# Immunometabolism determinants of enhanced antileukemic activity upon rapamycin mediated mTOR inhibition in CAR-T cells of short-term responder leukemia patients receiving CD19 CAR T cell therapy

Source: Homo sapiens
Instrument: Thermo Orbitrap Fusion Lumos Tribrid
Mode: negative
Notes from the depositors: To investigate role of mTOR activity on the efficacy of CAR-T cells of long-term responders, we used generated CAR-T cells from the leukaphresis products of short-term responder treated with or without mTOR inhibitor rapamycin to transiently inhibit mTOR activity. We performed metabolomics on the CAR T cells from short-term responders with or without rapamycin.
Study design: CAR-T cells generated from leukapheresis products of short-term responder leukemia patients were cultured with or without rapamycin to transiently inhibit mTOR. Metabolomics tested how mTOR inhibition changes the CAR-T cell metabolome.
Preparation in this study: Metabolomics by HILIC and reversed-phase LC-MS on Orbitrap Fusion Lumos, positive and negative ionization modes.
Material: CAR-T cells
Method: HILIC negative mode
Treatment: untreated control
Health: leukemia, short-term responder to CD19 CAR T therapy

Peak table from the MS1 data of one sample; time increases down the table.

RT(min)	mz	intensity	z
10.37	268.0677	6.0e4	-
10.38	115.0401	2.0e5	-
10.38	254.9609	1.8e5	-
10.38	299.0061	1.3e5	-
10.38	96.9763	3.6e5	-
10.38	116.9725	2.3e5	-
10.38	156.9971	2.1e5	-
10.38	288.9957	1.9e5	-
10.38	293.0490	1.6e5	-
10.38	170.0071	1.2e5	-
10.38	358.9462	7.9e4	-
10.38	176.9494	6.8e4	-
10.38	276.9427	6.4e4	-
10.38	356.0899	6.3e4	-
10.38	336.9641	5.9e4	-
10.38	128.0353	5.0e4	-
10.38	252.0102	4.2e4	-
10.39	87.0088	3.5e5	-
10.39	269.0879	1.2e5	-
10.39	345.0153	5.7e4	-
10.40	143.0348	4.4e5	-
10.40	143.9913	3.4e5	1
10.40	71.0138	2.9e5	-
10.40	85.0295	1.3e5	-
10.40	209.0995	1.1e5	-
10.40	125.0244	5.7e4	-
10.40	120.0166	5.4e4	-
10.40	149.0455	5.0e4	-
10.40	427.0190	4.5e4	-
10.41	161.0456	4.1e5	-
10.41	271.2330	1.3e5	-
10.41	403.0002	1.3e5	-
10.41	192.1095	1.1e5	-
10.41	123.1156	1.1e5	-
10.41	116.0717	1.1e5	-
10.41	239.0596	7.0e4	-
10.41	165.0408	5.6e4	-
10.41	225.0615	5.5e4	-
10.41	121.0140	4.7e4	-
10.42	616.1413	3.4e5	1
10.42	321.0803	2.6e5	-
10.42	780.1483	1.7e5	-
10.42	198.0747	1.1e5	-
10.42	205.1187	9.1e4	-
10.42	239.9701	8.6e4	-
10.42	485.0030	8.4e4	-
10.43	239.0773	4.7e5	-
10.43	698.1442	2.6e5	-
10.43	105.0194	5.4e4	-
10.44	94.9807	1.6e5	-
10.44	364.9795	1.0e5	-
10.45	238.0932	1.2e5	-
10.46	142.8332	3.0e5	-
10.46	118.9696	2.4e5	-
10.46	250.0868	2.0e5	-
10.46	157.0119	1.7e5	-
10.46	358.9948	1.6e5	-
10.47	85.0044	4.8e5	-
10.47	127.9965	4.0e5	-
10.47	171.0276	3.5e5	-
10.47	280.9786	2.9e5	-
10.47	144.0240	2.3e5	-
10.47	276.9918	1.8e5	-
10.48	82.0033	4.2e5	-
10.48	96.7564	4.1e5	-
10.48	362.9820	3.5e5	-
10.48	96.7584	3.1e5	-
10.48	139.2350	2.9e5	-
10.48	783.0256	2.9e5	-
10.48	141.2475	2.7e5	-
10.48	70.3391	2.3e5	-
10.48	117.2597	1.8e5	-
10.48	636.0436	1.6e5	-
10.48	444.9851	1.6e5	-
10.48	282.9762	1.4e5	-
10.49	401.0416	2.4e5	-
10.49	237.0355	1.7e5	-
10.49	473.3308	1.6e5	-
10.49	129.0059	1.5e5	-
10.49	79.4505	1.4e5	-
10.50	76.2571	3.5e5	-
10.50	691.1996	1.4e5	-
10.51	756.0414	3.3e5	-
10.51	550.9826	3.2e5	-
10.51	319.0385	2.3e5	-
10.51	99.0063	2.0e5	-
10.51	756.5432	1.5e5	-
10.51	137.7578	1.5e5	-
10.52	70.3378	5.1e5	-
10.52	76.2557	4.6e5	-
10.52	472.0370	3.7e5	-
10.52	79.4495	2.1e5	-
10.52	117.2573	2.0e5	-
10.52	97.0267	9.4e4	-
10.53	155.0326	5.3e5	-
10.53	140.7866	4.0e5	-
10.53	293.0124	1.4e5	-
10.55	526.9862	3.6e5	-
10.55	154.9476	1.2e5	-
10.56	73.0295	4.1e5	-
10.56	94.9807	2.2e5	-
10.56	161.0455	1.0e5	-
10.56	71.0138	7.1e4	-
10.56	239.9701	6.4e4	-
10.57	266.0816	5.5e5	-
10.57	698.0296	3.0e5	1
10.57	125.0068	1.7e5	-
10.57	232.9246	1.2e5	-
10.57	222.0555	9.6e4	-
10.57	81.9532	8.4e4	-
10.57	356.0013	6.6e4	-
10.58	208.9849	3.2e5	-
10.58	780.0333	1.7e5	-
10.58	128.0047	1.6e5	-
10.58	435.0106	1.3e5	-
10.58	517.0136	1.1e5	-
10.58	191.9949	9.7e4	-
10.58	353.0072	8.0e4	-
10.58	438.0046	6.1e4	-
10.59	272.9998	6.6e4	-
10.59	440.9978	4.6e4	-
10.60	75.0087	2.8e5	-
10.60	526.9912	1.2e5	-
10.60	264.9917	8.9e4	-
10.60	114.9205	6.9e4	-
10.61	128.0352	1.7e5	-
10.61	313.0785	5.8e4	-
10.62	239.0597	1.3e5	-
10.62	352.2128	8.4e4	-
10.63	194.9887	3.0e5	-
10.63	101.0244	1.5e5	-
10.63	121.0140	6.5e4	-
10.63	137.0277	5.4e4	-
10.63	403.0004	5.3e4	-
10.63	99.0452	5.0e4	-
10.63	117.0557	4.5e4	-
10.63	498.0199	4.3e4	-
10.64	141.0288	2.4e5	-
10.64	173.0567	2.0e5	-
10.64	110.0248	1.7e5	-
10.64	116.0353	1.3e5	-
10.64	88.0040	9.5e4	-
10.64	170.0072	9.2e4	-
10.64	235.1214	8.6e4	-
10.64	334.0134	5.0e4	-
10.65	146.0457	3.4e5	-
10.65	121.0296	1.3e5	-
10.65	228.0489	1.2e5	-
10.65	109.0408	5.1e4	-
10.65	245.9836	4.5e4	-
10.65	165.0749	4.3e4	-
10.66	143.9912	4.5e5	-
10.66	233.0779	3.4e5	-
10.66	94.9806	2.5e5	-
10.66	201.0201	1.7e5	-
10.66	303.0339	1.6e5	-
10.66	191.0674	1.0e5	-
10.66	120.0166	1.0e5	-
10.66	165.0408	9.9e4	-
10.66	98.0248	9.0e4	-
10.66	76.9700	6.6e4	-
10.66	180.0377	5.9e4	-
10.66	198.0384	5.6e4	-
10.66	86.0248	4.4e4	-
10.66	117.0013	4.4e4	-
10.66	323.0446	5.2e5	1
10.66	87.0088	4.2e5	-
10.66	280.9974	2.9e5	1
10.66	222.0302	2.5e5	-
10.66	116.0354	1.7e5	-
10.66	101.0244	1.5e5	-
10.66	211.0757	1.0e5	-
10.66	129.0193	8.4e4	-
10.66	281.0518	6.3e4	-
10.66	256.9609	5.5e4	-
10.66	325.1843	5.2e4	-
10.66	129.9758	4.3e4	-
10.67	553.0419	2.0e5	1
10.67	635.0451	1.1e5	-
10.67	196.0226	4.8e4	-
10.68	102.0276	5.4e5	-
10.68	213.0129	5.3e5	-
10.68	129.0387	3.7e5	-
10.68	637.0550	8.7e4	1
10.68	128.0375	7.0e4	-
10.68	266.0703	6.1e4	-
10.68	472.0422	5.9e4	-
10.68	128.0398	5.4e4	-
10.68	293.0171	4.6e4	-
10.69	473.0482	2.1e5	1
10.69	211.0138	5.3e4	-
10.70	391.0452	3.4e5	1
10.70	143.0262	3.2e5	-
10.70	475.0579	3.0e5	1
10.70	376.0540	1.4e5	1
10.70	557.0610	9.3e4	1
10.70	641.0748	8.3e4	-
10.70	159.0662	8.0e4	-
10.70	257.0193	6.6e4	-
10.70	626.0831	6.2e4	-
